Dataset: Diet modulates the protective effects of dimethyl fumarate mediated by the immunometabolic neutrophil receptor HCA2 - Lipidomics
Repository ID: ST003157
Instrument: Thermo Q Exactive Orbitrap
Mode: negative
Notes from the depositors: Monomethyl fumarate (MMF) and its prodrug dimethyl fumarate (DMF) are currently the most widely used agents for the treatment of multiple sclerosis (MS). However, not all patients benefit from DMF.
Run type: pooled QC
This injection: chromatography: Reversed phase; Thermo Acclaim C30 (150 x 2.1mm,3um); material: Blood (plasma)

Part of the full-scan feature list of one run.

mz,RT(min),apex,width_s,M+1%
1008.553,11.71,1.3e5,25,-
1914.154,11.71,1.2e5,31,71
1010.569,11.71,1.1e5,19,-
2589.771,11.71,1.0e5,14,70
2683.780,11.71,8.4e4,14,125
1845.178,11.71,8.4e4,14,-
1887.157,11.71,7.8e4,14,-
1725.199,11.71,6.4e4,22,124
758.572,11.77,5.2e5,19,50
846.580,11.77,4.8e5,19,-
1472.885,11.77,3.4e5,14,83
871.627,11.77,3.0e5,26,-
800.563,11.77,2.3e5,14,-
938.612,11.77,2.3e5,32,-
2504.813,11.77,2.2e5,14,-
1964.168,11.77,2.0e5,19,126
873.602,11.77,2.0e5,26,60
1026.535,11.77,1.8e5,32,-
1630.206,11.77,1.8e5,17,133
1094.522,11.77,1.5e5,28,-
2548.796,11.77,1.5e5,17,89
788.547,11.77,1.4e5,17,-
2615.779,11.77,1.3e5,17,101
900.635,11.77,1.0e5,17,-
2707.767,11.77,9.8e4,14,134
1657.225,11.77,9.4e4,19,-
1698.193,11.77,9.2e4,19,134
2710.781,11.77,7.7e4,19,-
1818.183,11.77,7.5e4,17,-
438.099,11.84,6.4e5,13,-
498.785,11.84,4.2e5,16,-
512.800,11.84,4.0e5,16,-
1872.176,11.84,4.0e5,25,96
841.648,11.84,3.7e5,16,43
1586.153,11.84,3.5e5,13,87
428.070,11.84,2.4e5,16,-
914.569,11.84,2.4e5,26,-
1940.165,11.84,2.4e5,28,93
1070.529,11.84,1.9e5,19,79
978.509,11.84,1.9e5,13,-
954.569,11.84,1.6e5,27,52
856.679,11.84,1.6e5,22,-
2008.152,11.84,1.4e5,32,94
1138.516,11.84,1.3e5,22,-
2032.161,11.84,1.2e5,19,100
916.571,11.84,1.0e5,43,-
1078.561,11.84,1.0e5,29,-
2752.748,11.84,9.5e4,19,-
2776.756,11.84,9.1e4,13,110
1054.558,11.84,8.1e4,26,-
1794.166,11.84,7.8e4,29,134
970.589,11.84,7.7e4,16,-
1862.151,11.84,7.2e4,26,114
1930.136,11.84,6.5e4,26,92
2100.136,11.84,6.2e4,18,-
784.552,11.89,6.3e5,13,47
910.521,11.89,3.1e5,13,52
982.555,11.89,1.9e5,32,82
1022.556,11.89,9.5e4,30,-
986.569,11.89,8.3e4,23,-
878.555,11.93,1.3e5,14,-
1206.504,11.93,9.8e4,25,-
835.608,11.93,8.5e4,14,-
974.574,11.93,7.3e4,18,-
1052.549,11.93,7.1e4,24,-
1122.547,11.93,7.1e4,21,-
1983.140,11.93,6.6e4,41,86
704.563,11.98,3.9e5,19,46
850.646,11.98,1.8e5,13,48
1050.543,11.98,1.7e5,34,-
1602.207,11.98,1.4e5,19,107
832.572,11.98,1.2e5,16,67
1875.178,11.98,1.2e5,26,-
906.587,11.98,1.1e5,16,-
1077.564,11.98,1.1e5,24,-
2077.144,11.98,9.3e4,19,72
1943.163,11.98,9.1e4,31,-
900.554,11.98,8.8e4,18,-
1672.202,11.98,8.8e4,13,-
1576.191,11.98,8.1e4,19,122
1075.596,11.98,7.6e4,24,-
1714.178,11.98,6.9e4,16,-
1190.535,11.98,6.0e4,21,-
2144.120,11.98,5.2e4,13,115
2010.151,12.03,9.6e4,21,-
1681.227,12.03,7.7e4,13,64
1534.865,12.03,7.1e4,12,-
1740.202,12.03,6.8e4,23,-
1808.178,12.03,5.9e4,16,-
1466.877,12.07,5.3e5,15,80
936.599,12.07,5.1e5,18,56
1196.549,12.07,4.5e5,28,61
752.563,12.07,3.6e5,15,48
1264.535,12.07,2.7e5,30,62
808.588,12.07,2.3e5,18,54
1118.531,12.07,1.2e5,24,67
815.633,12.07,9.5e4,12,-
968.543,12.07,7.4e4,15,-
1213.539,12.07,6.6e4,20,64
1749.213,12.07,6.6e4,15,-
780.567,12.07,5.9e4,18,-
956.538,12.07,4.5e4,17,-
991.575,12.07,4.4e4,23,-
926.573,12.10,3.4e5,20,47
1004.587,12.10,3.4e5,18,53
859.589,12.10,2.1e5,17,33
1072.575,12.10,2.0e5,15,58
1332.523,12.10,1.8e5,26,65
1062.546,12.10,1.7e5,17,67
1074.589,12.10,1.3e5,31,-
1140.564,12.10,1.3e5,15,58
1400.510,12.10,1.2e5,23,59
1208.554,12.10,1.2e5,15,46
1142.578,12.10,1.1e5,26,-
1130.535,12.10,1.1e5,18,76
674.516,12.10,1.0e5,12,-
1186.518,12.10,1.0e5,24,65
1210.567,12.10,9.6e4,21,-
786.615,12.10,9.5e4,12,-
1278.555,12.10,8.3e4,20,-
1254.504,12.10,8.1e4,23,61
1145.554,12.10,8.1e4,21,-
1276.541,12.10,7.7e4,10,-
521.496,12.10,6.9e4,10,-
740.609,12.10,6.8e4,12,-
1346.543,12.10,6.7e4,12,-
1058.560,12.10,6.4e4,23,-
1281.526,12.10,6.2e4,17,-
850.562,12.10,5.8e4,26,-
1322.489,12.10,5.5e4,20,78
1126.549,12.10,5.3e4,17,-
1199.524,12.10,5.3e4,15,-
905.680,12.10,5.0e4,10,-
1334.498,12.10,5.0e4,15,-
429.152,12.10,4.1e4,15,-
1267.511,12.10,4.1e4,15,-
860.547,12.15,2.7e5,12,56
994.558,12.15,2.3e5,17,63
928.534,12.15,1.7e5,12,50
772.634,12.15,1.1e5,12,-
1238.521,12.15,8.5e4,26,66
1468.500,12.15,7.3e4,17,62
818.631,12.15,7.2e4,19,-
901.589,12.15,7.1e4,10,-
940.551,12.15,7.0e4,21,-
1306.507,12.15,5.7e4,23,65
1132.490,12.15,5.2e4,10,-
1536.486,12.15,4.9e4,15,-
1349.514,12.15,4.3e4,12,-
534.928,12.15,3.8e4,10,-
1374.498,12.15,3.6e4,14,-
957.575,12.18,3.2e5,14,44
1025.564,12.18,1.8e5,14,-
768.521,12.18,1.7e5,14,42
836.546,12.18,1.6e5,14,48
1093.551,12.18,1.3e5,14,-
996.522,12.18,1.2e5,10,62
904.535,12.18,8.7e4,11,-
1064.508,12.18,8.0e4,10,-
1229.524,12.18,6.7e4,10,-
1171.536,12.18,6.4e4,23,-
730.544,12.18,6.3e4,14,-
912.540,12.23,5.0e5,13,60
980.528,12.23,4.2e5,13,57
1048.516,12.23,3.0e5,13,55
1116.503,12.23,1.8e5,11,58
1184.490,12.23,1.2e5,11,63
520.912,12.23,1.1e5,18,-
588.900,12.23,1.1e5,18,-
756.595,12.23,7.1e4,16,-
884.601,12.23,6.4e4,10,86
656.888,12.23,6.0e4,14,-
952.590,12.23,5.9e4,11,-
904.496,12.23,5.4e4,11,-
602.916,12.23,4.5e4,14,-
316.949,12.23,4.4e4,18,-
738.512,12.27,2.6e5,14,42
956.680,12.27,1.9e5,14,63
934.620,12.27,4.6e4,11,-
452.924,12.27,4.5e4,15,-
786.569,12.33,3.8e5,17,53
866.632,12.33,3.4e5,26,51
726.548,12.33,3.0e5,21,45
1116.561,12.33,2.5e5,23,46
1184.551,12.33,1.4e5,21,63
1252.538,12.33,7.8e4,36,-
834.570,12.37,3.4e5,17,55
1048.574,12.37,3.2e5,23,65
814.600,12.37,2.5e5,18,49
976.591,12.37,2.1e5,18,58
1522.902,12.37,2.0e5,15,92
1022.499,12.37,2.0e5,18,-
1044.577,12.37,1.3e5,21,-
876.594,12.37,9.5e4,14,-
1112.565,12.37,7.6e4,21,-
1222.564,12.37,7.4e4,26,-
1753.844,12.37,6.6e4,15,-
339.201,12.37,6.6e4,54,-
902.563,12.37,6.3e4,18,-
1290.554,12.37,3.9e4,29,-
